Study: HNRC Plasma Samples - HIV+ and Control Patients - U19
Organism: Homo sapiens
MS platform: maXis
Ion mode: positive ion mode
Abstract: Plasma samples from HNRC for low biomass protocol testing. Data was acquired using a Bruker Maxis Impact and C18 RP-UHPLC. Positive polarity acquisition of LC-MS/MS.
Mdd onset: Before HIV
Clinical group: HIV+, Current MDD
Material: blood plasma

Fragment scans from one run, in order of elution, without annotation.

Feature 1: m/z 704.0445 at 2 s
84.0804:7 84.9598:3 602.0247:12 622.0293:5 643.9455:5 644.0089:100 645.0165:18 646.0104:4

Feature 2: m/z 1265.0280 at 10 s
622.0320:12 623.0298:4 644.0120:100 645.0098:17 646.0254:3

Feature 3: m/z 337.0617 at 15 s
132.0032:51 138.0526:9 146.0184:31 160.0350:11 175.0459:24 178.0086:25 203.0776:32 204.0243:64 217.0553:8 221.0178:15 221.0517:12 221.0865:6 233.0505:17 235.0675:8 247.0647:8 261.0442:17 279.0560:62 337.0609:100

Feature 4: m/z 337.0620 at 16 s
132.0030:68 135.0025:8 138.0520:10 146.0194:36 160.0340:8 175.0454:24 178.0082:24 203.0766:39 204.0239:54 217.0544:8 221.0195:14 221.0491:13 233.0523:15 247.0659:8 261.0448:22 279.0562:69 280.0560:10 337.0616:100

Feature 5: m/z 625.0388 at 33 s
393.9708:3 455.9886:2 475.9936:3 477.9899:4 540.0062:12 558.0161:4 622.0287:100 623.0314:19

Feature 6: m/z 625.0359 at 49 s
393.9708:3 455.9873:3 475.9936:3 477.9894:4 540.0066:12 558.0168:4 622.0289:100 623.0320:18

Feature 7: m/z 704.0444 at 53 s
84.0826:4 582.0340:4 602.0168:12 622.0366:4 644.0114:100 645.0220:15

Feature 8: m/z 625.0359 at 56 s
393.9716:3 455.9876:2 475.9944:3 477.9888:5 540.0070:12 558.0184:3 622.0289:100 623.0320:19

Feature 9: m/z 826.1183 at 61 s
188.0704:40 189.0736:4 205.0971:13 206.1006:3 622.0291:100 623.0305:15 624.0343:3

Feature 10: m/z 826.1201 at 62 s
146.0574:3 188.0709:40 189.0734:5 205.0962:12 540.0087:2 622.0288:100 623.0301:16

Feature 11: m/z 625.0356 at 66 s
393.9713:2 455.9875:2 475.9948:3 477.9891:4 540.0063:12 558.0168:4 622.0288:100 623.0314:20

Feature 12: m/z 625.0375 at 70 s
393.9708:3 455.9882:2 475.9933:3 477.9901:4 540.0068:12 558.0179:4 622.0290:100 623.0322:19

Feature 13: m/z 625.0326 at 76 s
393.9716:3 475.9948:2 477.9908:4 540.0071:11 558.0172:4 622.0289:100 623.0316:19

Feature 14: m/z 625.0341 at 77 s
393.9712:3 455.9870:2 475.9938:3 477.9903:4 540.0063:12 558.0178:4 622.0291:100 623.0314:19

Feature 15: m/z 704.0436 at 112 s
84.0782:5 602.0276:9 622.0436:8 644.0109:100 645.0085:17

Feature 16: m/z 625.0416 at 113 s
393.9706:3 455.9878:2 475.9934:3 477.9893:5 540.0057:13 558.0172:4 622.0286:100 623.0321:19

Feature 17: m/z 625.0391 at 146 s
393.9708:3 455.9873:2 475.9929:2 477.9884:4 540.0064:11 558.0163:4 622.0287:100 623.0312:19

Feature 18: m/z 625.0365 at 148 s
393.9714:3 455.9871:2 475.9934:2 477.9897:5 540.0065:12 558.0172:4 622.0288:100 623.0320:19

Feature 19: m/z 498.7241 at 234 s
103.0554:4 110.0703:31 120.0807:100 121.0831:9 166.0861:24 167.0886:6 187.1095:6 197.1027:5 225.0992:8 237.1350:5 246.0953:4 264.1100:4 334.1516:10 351.1453:3 352.1602:18 353.1625:7 369.1512:4 452.1865:4

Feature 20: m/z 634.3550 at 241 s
70.0659:12 86.0954:47 104.0534:23 115.0875:13 157.1334:100 158.1361:10 171.0750:18 175.1191:30 183.1475:27 185.1287:64 211.1418:10 217.0810:36 219.0809:11 226.1184:14 282.1826:13 542.2930:27 542.7961:20 558.3356:11

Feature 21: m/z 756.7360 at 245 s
86.0954:6 101.0718:8 128.1068:5 129.1034:7 159.0925:5 173.1287:100 174.1327:11 186.0868:5 201.1231:30 202.1265:8 240.1300:10 258.1424:22 288.2030:14 329.1836:9 345.1777:7 440.2538:8 457.2385:6 511.2831:5

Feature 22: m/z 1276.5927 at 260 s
175.1206:10 215.1423:46 344.1826:100 345.1859:16 356.1616:8 429.2673:13 457.2677:27 471.1839:32 785.4022:9 926.3971:9 1047.9686:22 1048.4692:32 1048.9597:29 1049.4528:15 1169.5148:35 1170.5243:34 1171.5380:10 1276.5974:41

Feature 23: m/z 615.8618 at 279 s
86.0981:32 89.0605:40 186.0836:58 197.1326:57 281.1615:34 282.1434:41 289.9472:35 299.1719:37 331.9566:52 351.9564:31 366.2577:37 393.9658:52 413.9827:35 455.9924:35 475.9979:39 510.2530:39 540.0121:100 558.0186:76

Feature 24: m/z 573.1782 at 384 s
91.0529:7 95.0875:5 98.9830:6 119.0846:26 155.0118:14 219.2128:4 237.2189:8 311.2575:100 312.2618:16 335.0698:4 377.0547:16 417.0836:7 455.0953:10 456.1055:5 495.1338:17 496.1348:6

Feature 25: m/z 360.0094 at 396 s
91.0516:4 95.0849:4 98.0065:44 140.0529:100 141.0542:10 142.0499:4 146.0982:4 169.0793:5 171.0947:27 172.1010:4 175.0718:4 197.0738:50 198.0772:7 250.1588:19 251.1599:8 268.1496:21 270.1713:4 347.1582:4

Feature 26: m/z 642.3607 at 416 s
122.0587:12 140.0698:9 152.0734:11 170.0788:7 188.0913:27 206.1034:8 220.0366:18 276.0640:6 294.0750:10 339.2904:100 340.2932:22 341.2969:6 540.3094:9 541.3105:6 558.3175:45 559.3210:12 588.3369:7 606.3427:9

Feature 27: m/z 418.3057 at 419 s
90.0544:11 132.0765:100 133.0777:6 339.1615:14 340.1689:6 341.1692:4 418.3077:13

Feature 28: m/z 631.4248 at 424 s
317.1796:37 318.1819:6 335.1890:100 336.1930:18 337.1915:3 353.2013:83 354.2038:18 355.2059:2 371.2169:2 595.4061:3

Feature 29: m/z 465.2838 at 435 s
84.0809:5 98.9815:6 107.0851:3 109.1018:4 135.1200:3 139.1482:3 155.0114:5 173.0232:3 287.2350:3 292.2994:100 293.3033:16 294.3049:3 310.3120:24 311.3139:4 327.2905:5 390.2755:10 446.2979:3 465.2834:32

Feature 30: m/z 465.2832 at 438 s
93.0701:4 97.1031:4 109.0987:3 129.0686:4 145.1005:7 157.1009:4 175.1449:7 269.2289:6 292.3007:100 293.3049:22 310.3116:33 311.3163:10 361.1946:4 390.2736:10 446.3033:11 462.3147:3 465.2815:78

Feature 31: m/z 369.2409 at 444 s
105.0695:63 131.0844:99 133.1009:100 134.0941:46 137.0962:46 155.0830:47 174.1254:46 220.1339:79 311.9565:47 355.9504:43

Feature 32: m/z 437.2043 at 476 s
124.9356:11 203.1761:5 437.2029:100

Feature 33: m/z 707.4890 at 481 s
707.3889:3 707.4930:100

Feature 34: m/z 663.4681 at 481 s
437.2135:1 663.4651:100

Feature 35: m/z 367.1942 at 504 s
165.0247:6 169.0476:5 215.0599:9 223.0305:6 227.0641:5 367.1942:100

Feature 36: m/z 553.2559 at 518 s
80.9492:5 123.0432:2 419.1838:6 420.1851:5 550.6328:12 551.6323:8 553.2570:100

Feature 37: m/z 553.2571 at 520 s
181.0826:3 349.2109:6 419.1820:6 550.6280:20 551.3788:3 551.6359:11 553.2557:100

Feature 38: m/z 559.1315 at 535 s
207.0412:2 223.0648:3 225.0437:3 281.1766:4 282.0536:2 283.1837:3 286.0099:2 287.0102:3 300.0551:2 301.0568:2 301.2100:4 302.0647:2 339.2486:3 355.0699:3 357.0687:5 557.3801:3 557.4544:4 559.1317:100

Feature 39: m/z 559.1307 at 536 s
121.1033:2 123.0407:4 223.0655:3 224.0644:3 225.0480:4 281.1750:7 287.0067:5 299.0576:4 339.2501:8 356.0670:2 357.0664:7 358.0754:2 423.2547:3 557.3663:5 559.1325:100

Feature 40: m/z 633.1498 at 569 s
73.0479:2 223.0627:5 225.0623:5 283.0515:2 285.0102:3 286.0076:2 287.0125:4 299.0612:4 300.0559:2 301.0592:4 355.0693:5 356.0717:6 357.0667:12 358.0683:3 359.0670:2 371.1047:2 373.1007:2 633.1489:100

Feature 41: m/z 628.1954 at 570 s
73.0480:7 223.0644:55 224.0637:8 225.0438:28 266.9981:10 281.0512:28 285.0099:38 297.0808:8 299.0620:43 300.0609:17 301.0606:7 355.0698:100 356.0720:41 357.0696:19 359.0273:22 360.0282:9 371.1021:23 429.0906:8

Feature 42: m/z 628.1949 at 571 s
167.0555:9 223.0621:51 225.0431:25 266.9999:16 281.0525:19 285.0094:33 286.0126:10 299.0604:55 300.0618:18 301.0610:9 355.0712:100 356.0716:49 357.0682:19 359.0306:13 361.0294:11 371.1018:28 372.1012:13 625.0364:10

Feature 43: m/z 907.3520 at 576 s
493.2141:1 515.1946:1 651.3793:1 652.3896:1 886.3697:1 887.3789:1 907.3506:100

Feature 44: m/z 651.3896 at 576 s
104.9903:9 132.9862:9 187.0063:6 205.0111:8 223.0158:13 305.1352:5 371.1739:10 373.1849:9 619.4286:24 651.3873:100

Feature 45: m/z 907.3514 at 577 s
515.1992:1 516.1975:1 651.3860:1 886.3745:1 887.3721:1 907.3509:100

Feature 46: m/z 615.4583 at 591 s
124.0876:2 139.1129:2 157.1243:2 184.8883:4 263.2363:3 281.2461:3 303.2327:3 319.2256:4 337.2346:52 338.2394:8 339.2508:100 340.2532:7 342.7756:3 599.4703:2 612.4016:3 613.3381:4 613.4297:5 615.4600:28

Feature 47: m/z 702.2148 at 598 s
167.0541:10 223.0637:43 224.0639:14 225.0432:18 267.0009:9 281.0503:15 285.0108:34 297.0829:10 299.0623:44 341.0196:16 355.0703:100 356.0707:30 357.0692:21 359.0294:46 360.0315:16 371.1010:23 372.1021:8 429.0886:24

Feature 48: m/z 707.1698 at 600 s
223.0662:4 225.0567:3 285.0111:2 299.0632:5 300.0651:2 301.0597:4 355.0703:6 356.0707:6 357.0684:7 358.0718:4 359.0243:2 360.0257:3 361.0283:3 362.0273:3 371.1006:3 373.0981:3 431.0925:3 707.1693:100

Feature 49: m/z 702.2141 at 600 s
73.0470:12 223.0643:39 225.0441:10 281.0515:15 285.0107:28 297.0830:9 299.0621:34 300.0648:11 341.0169:17 355.0707:100 356.0711:28 357.0663:12 359.0305:42 360.0319:12 361.0247:9 371.0994:21 429.0902:16 430.0887:11

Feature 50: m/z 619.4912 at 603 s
269.9373:4 289.9420:4 291.9402:5 331.9537:9 339.2506:4 351.9593:7 353.9563:4 393.9731:20 413.9771:12 415.9727:15 455.9870:22 457.9839:5 475.9940:20 477.9900:39 540.0052:100 541.0085:10 558.0173:35 619.4918:7

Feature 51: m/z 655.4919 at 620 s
119.0867:8 189.1623:6 284.8141:8 319.2343:9 323.1517:7 343.2202:14 653.4670:8 655.4918:100

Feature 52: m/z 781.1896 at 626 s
223.0640:7 285.0093:5 287.0076:3 299.0632:7 300.0636:5 301.0598:4 355.0705:12 356.0719:10 357.0684:11 358.0687:4 359.0290:6 360.0287:5 361.0284:5 371.0992:3 373.1003:3 430.0880:4 431.0864:4 781.1881:100

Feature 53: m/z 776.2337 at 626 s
167.0552:13 223.0637:32 225.0446:9 281.0498:17 285.0110:22 297.0826:11 299.0620:45 300.0633:13 341.0200:12 355.0696:100 356.0707:35 357.0685:27 359.0282:36 360.0281:14 371.1005:29 373.0931:10 429.0888:21 430.0904:10

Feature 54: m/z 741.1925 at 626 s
147.0653:12 149.0444:32 164.9190:17 167.0550:21 225.0424:26 239.0944:28 240.0972:11 281.0509:35 282.0513:10 299.0630:100 300.0636:22 301.0584:13 341.0190:15 344.9781:19 355.0709:22 359.0299:50 360.0296:20 415.0356:27

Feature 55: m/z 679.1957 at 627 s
142.9380:100 144.9329:8 160.9468:5 164.9200:4 190.9050:3 264.8452:21 265.8466:4 284.8125:5 345.1563:4 511.2849:11

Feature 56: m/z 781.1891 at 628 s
223.0635:5 224.0651:3 225.0615:4 285.0074:4 299.0635:10 300.0661:4 355.0715:14 356.0714:8 357.0697:14 358.0693:7 359.0265:4 360.0251:3 361.0252:4 371.0986:4 373.0986:4 430.0876:3 431.0868:3 781.1890:100

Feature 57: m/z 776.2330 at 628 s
167.0553:11 223.0628:35 225.0457:11 281.0525:16 285.0109:26 299.0612:47 300.0612:10 341.0174:13 355.0690:100 356.0704:41 357.0689:24 359.0291:39 360.0294:15 371.1012:35 372.0977:11 415.0383:10 429.0892:24 430.0883:14

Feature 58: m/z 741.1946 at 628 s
149.0434:28 164.9203:25 167.0540:18 221.0823:12 225.0442:20 239.0935:19 281.0490:19 282.0541:15 299.0632:100 300.0629:17 341.0144:10 344.9774:21 355.0682:14 359.0299:29 361.0283:8 415.0369:28 417.0388:8 429.0918:9

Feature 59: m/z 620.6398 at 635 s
125.9899:4 289.9430:5 291.9390:4 331.9543:8 351.9629:7 353.9555:5 393.9716:21 395.9661:5 413.9774:14 415.9733:13 455.9887:18 457.9837:6 475.9930:20 477.9894:34 540.0065:100 541.0089:14 558.0186:35 559.0203:4

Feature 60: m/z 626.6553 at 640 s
123.0456:4 190.9029:20 247.9358:4 299.0605:6 331.9568:6 355.0669:5 393.9746:6 476.9971:10 477.9754:4 478.9870:4 540.0080:6 541.0070:11 542.0107:6 559.0197:9 622.0258:7 623.0319:99 624.0328:100 625.0342:18

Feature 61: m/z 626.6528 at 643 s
124.0856:5 190.8999:6 285.0108:7 299.0590:7 355.0733:6 395.9686:5 456.9836:6 457.9921:5 478.9858:6 539.9969:5 541.0064:21 542.0118:14 559.0137:5 622.0377:5 622.9662:5 623.0314:100 624.0342:90 625.0342:10

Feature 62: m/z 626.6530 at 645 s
197.0760:5 225.0448:6 285.0037:3 299.0597:6 355.0710:11 356.0755:4 394.9745:3 477.0026:4 477.9843:4 478.9970:5 540.0082:4 541.0093:16 542.0132:11 560.0228:3 622.0314:4 623.0321:100 624.0351:78 625.0358:6

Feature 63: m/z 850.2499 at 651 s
149.0452:8 223.0642:15 281.0509:10 285.0094:12 299.0641:34 300.0638:8 341.0172:10 355.0703:100 356.0697:40 357.0657:18 359.0288:32 360.0312:10 371.1013:41 372.1016:14 373.0952:7 429.0879:26 430.0909:12 445.1198:11

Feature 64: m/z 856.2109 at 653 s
223.0640:20 285.0109:11 299.0632:17 300.0640:10 301.0605:11 355.0695:49 356.0697:48 357.0673:55 358.0677:23 359.0288:14 359.0637:12 360.0300:15 361.0287:17 371.0984:11 372.1028:21 373.0971:26 430.0849:10 856.2061:100

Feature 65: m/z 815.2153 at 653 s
149.0450:18 167.0539:17 221.0846:17 225.0433:16 239.0956:49 240.0993:12 281.0509:17 285.0089:20 299.0633:68 300.0614:17 301.0561:11 355.0688:100 356.0693:34 357.0643:14 359.0276:12 360.0372:11 415.0349:14 418.9994:13

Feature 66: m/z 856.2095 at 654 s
149.0466:16 223.0603:11 299.0626:33 300.0628:16 301.0563:14 355.0679:35 356.0682:45 357.0687:46 358.0662:28 359.0292:22 359.0703:15 361.0272:13 371.0979:11 373.0974:13 374.1012:13 429.0874:17 431.0844:24 856.2069:100

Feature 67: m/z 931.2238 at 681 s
223.0609:14 268.9957:10 283.0474:9 286.0099:10 301.0626:11 343.0159:12 355.0726:18 356.0721:29 357.0670:42 358.0763:16 360.0331:10 361.0265:16 373.0984:19 431.0867:19 432.0909:16 447.1148:12 929.2225:100 931.2194:61

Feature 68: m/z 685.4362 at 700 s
685.4363:100

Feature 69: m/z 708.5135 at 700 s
209.0785:3 383.1402:2 439.1986:7 440.2073:3 441.1985:2 495.2668:79 496.2728:24 497.2693:6 551.3290:100 552.3339:32 553.3333:4 607.3920:96 608.4005:34 609.4003:8 663.4515:71 664.4564:38 665.4548:11 706.5434:2

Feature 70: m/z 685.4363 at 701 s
685.4362:100

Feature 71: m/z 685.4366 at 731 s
123.0413:7 132.9876:6 175.0196:5 181.0811:5 216.9207:11 226.9471:7 265.1066:5 683.6367:5 685.4362:100

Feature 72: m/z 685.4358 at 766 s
80.9504:8 156.9879:10 158.9651:5 162.9978:7 205.0450:4 221.1188:6 226.9506:19 231.0609:5 279.1518:5 284.9993:5 685.4364:100

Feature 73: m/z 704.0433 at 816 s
602.0259:5 644.0076:100 645.0120:24

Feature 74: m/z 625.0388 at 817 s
393.9715:3 455.9874:2 475.9940:3 477.9903:4 540.0062:12 558.0171:4 622.0291:100 623.0321:19
